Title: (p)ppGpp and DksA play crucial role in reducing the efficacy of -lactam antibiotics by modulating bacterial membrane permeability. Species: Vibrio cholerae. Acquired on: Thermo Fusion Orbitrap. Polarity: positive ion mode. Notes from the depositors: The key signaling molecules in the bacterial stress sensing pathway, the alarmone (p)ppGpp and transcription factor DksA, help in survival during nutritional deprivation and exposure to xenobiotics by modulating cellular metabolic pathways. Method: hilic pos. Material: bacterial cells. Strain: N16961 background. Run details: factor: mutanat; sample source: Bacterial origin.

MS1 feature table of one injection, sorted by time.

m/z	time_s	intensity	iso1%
980.081	128	2.5e4	87
397.045	128	2.5e4	-
474.553	128	2.5e4	-
558.052	128	2.5e4	-
341.045	128	2.3e4	-
394.049	128	2.3e4	-
367.548	128	2.2e4	-
194.070	128	2.2e4	-
712.567	128	1.9e4	-
551.560	128	1.8e4	-
979.082	128	1.8e4	-
881.543	128	1.7e4	-
871.577	128	1.6e4	-
874.574	128	1.5e4	-
714.564	128	1.5e4	-
310.550	128	1.4e4	-
666.054	128	1.4e4	-
555.555	128	1.2e4	48
601.069	128	1.1e4	-
349.514	128	1.1e4	-
249.070	128	9.8e3	-
616.527	128	9.5e3	-
738.987	128	9.4e3	-
815.079	128	8.6e3	-
550.562	128	8.5e3	-
602.068	128	7.5e3	-
192.175	128	7.5e3	-
613.052	128	7.4e3	-
198.064	128	7.3e3	-
183.035	128	7.0e3	-
793.571	128	7.0e3	60
719.538	128	6.4e3	-
578.562	128	5.8e3	-
290.003	128	5.7e3	-
144.066	128	5.5e3	-
708.036	128	5.0e3	-
232.044	130	5.8e4	-
723.052	130	5.3e4	-
609.058	130	5.3e4	29
230.047	130	4.8e4	-
442.060	130	4.7e4	23
603.066	130	4.5e4	-
88.064	130	4.0e4	-
234.041	130	3.0e4	-
71.037	130	2.6e4	-
821.070	130	2.4e4	-
196.067	130	2.1e4	-
312.547	130	2.0e4	-
817.077	130	1.7e4	-
390.055	130	1.4e4	-
873.575	130	1.4e4	-
711.569	130	1.4e4	-
978.084	130	1.3e4	-
90.061	130	1.3e4	-
368.546	130	1.2e4	-
714.029	130	1.1e4	-
452.045	130	1.0e4	-
524.561	130	9.5e3	-
825.064	130	8.4e3	-
413.980	130	8.3e3	-
678.997	130	6.4e3	-
284.047	130	6.4e3	-
375.017	130	6.4e3	-
402.517	130	6.2e3	-
346.039	130	6.1e3	-
728.005	132	3.4e4	-
272.295	132	2.0e4	-
736.990	132	1.5e4	-
91.967	132	1.3e4	-
411.983	132	9.6e3	-
197.973	132	9.1e3	-
743.982	132	8.7e3	-
376.015	132	6.9e3	-
564.023	132	5.4e3	-
426.262	133	4.1e4	19
156.984	133	1.5e4	-
606.370	133	1.2e4	60
519.987	133	8.5e3	-
219.209	133	8.5e3	-
680.993	133	7.5e3	-
115.075	133	6.3e3	-
484.019	133	6.1e3	-
107.070	133	5.0e3	-
760.917	135	2.6e4	-
694.422	135	2.2e4	68
246.097	135	1.8e4	-
672.409	135	1.7e4	78
650.396	135	1.6e4	77
264.108	135	1.1e4	-
127.050	135	9.6e3	-
259.093	135	8.1e3	-
195.123	135	8.0e3	-
346.234	135	7.8e3	-
128.071	135	6.1e3	-
777.852	137	7.3e4	-
773.858	137	6.6e4	-
130.086	137	6.3e4	-
758.920	137	6.2e4	-
796.784	137	5.2e4	-
798.782	137	5.1e4	-
794.787	137	4.8e4	-
750.932	137	4.3e4	-
779.849	137	4.1e4	-
817.714	137	3.9e4	-
771.861	137	3.6e4	-
800.779	137	3.6e4	-
360.202	137	3.3e4	-
819.711	137	3.2e4	-
759.881	137	3.0e4	-
235.119	137	2.9e4	-
792.790	137	2.6e4	-
738.951	137	2.3e4	-
782.808	137	2.1e4	-
840.640	137	2.1e4	-
356.254	137	2.0e4	-
802.776	137	1.9e4	-
628.383	137	1.7e4	67
799.743	137	1.5e4	-
584.357	137	1.4e4	-
738.448	137	1.2e4	-
716.435	137	1.2e4	106
398.131	137	1.0e4	-
562.343	137	9.5e3	69
215.125	137	9.2e3	-
664.457	137	7.6e3	-
245.096	137	7.0e3	-
449.349	137	6.1e3	-
184.144	137	5.9e3	-
302.207	139	4.2e4	27
326.378	139	4.1e4	-
815.717	139	2.5e4	-
838.643	139	2.5e4	-
258.181	139	2.4e4	-
821.708	139	2.2e4	-
302.064	139	2.1e4	-
857.576	139	1.8e4	-
836.646	139	1.8e4	-
861.570	139	1.6e4	-
230.248	139	1.6e4	-
216.159	139	1.5e4	-
813.720	139	1.4e4	-
820.672	139	1.4e4	-
863.567	139	1.2e4	-
878.505	139	1.1e4	-
834.649	139	1.0e4	-
862.531	139	1.0e4	-
864.528	139	9.4e3	-
885.458	139	8.9e3	-
883.460	139	8.3e3	-
143.082	139	8.2e3	-
278.123	139	7.7e3	-
116.071	139	7.1e3	-
502.244	139	6.8e3	-
906.387	139	6.3e3	-
346.332	139	6.3e3	-
124.022	139	6.3e3	-
139.148	139	5.8e3	-
323.299	139	5.5e3	-
445.120	139	5.5e3	-
282.279	139	5.3e3	-
114.894	141	4.4e4	-
538.244	141	4.0e4	41
320.717	141	3.5e4	-
396.647	141	3.0e4	-
186.828	141	3.0e4	-
318.720	141	2.6e4	-
199.951	141	2.2e4	-
322.714	141	2.1e4	-
116.891	141	1.8e4	-
472.577	141	1.8e4	-
258.170	141	1.6e4	-
161.995	141	1.5e4	-
488.551	141	1.4e4	-
193.108	141	1.3e4	-
150.077	141	1.3e4	-
546.509	141	1.2e4	-
258.108	141	1.2e4	-
562.483	141	1.2e4	-
398.644	141	1.1e4	-
342.239	141	1.1e4	-
297.217	141	9.7e3	-
98.919	141	9.4e3	-
413.217	141	9.0e3	-
304.743	141	8.9e3	-
334.295	141	8.5e3	-
116.053	141	8.4e3	-
901.432	141	8.4e3	-
380.673	141	8.2e3	-
132.102	141	7.6e3	-
172.851	141	6.9e3	-
324.711	141	6.8e3	-
381.217	141	6.6e3	-
474.574	141	6.3e3	-
326.038	141	5.8e3	-
262.758	142	6.2e4	-
336.691	142	5.8e4	-
260.761	142	5.3e4	-
334.693	142	3.8e4	-
338.688	142	3.6e4	-
410.623	142	3.3e4	-
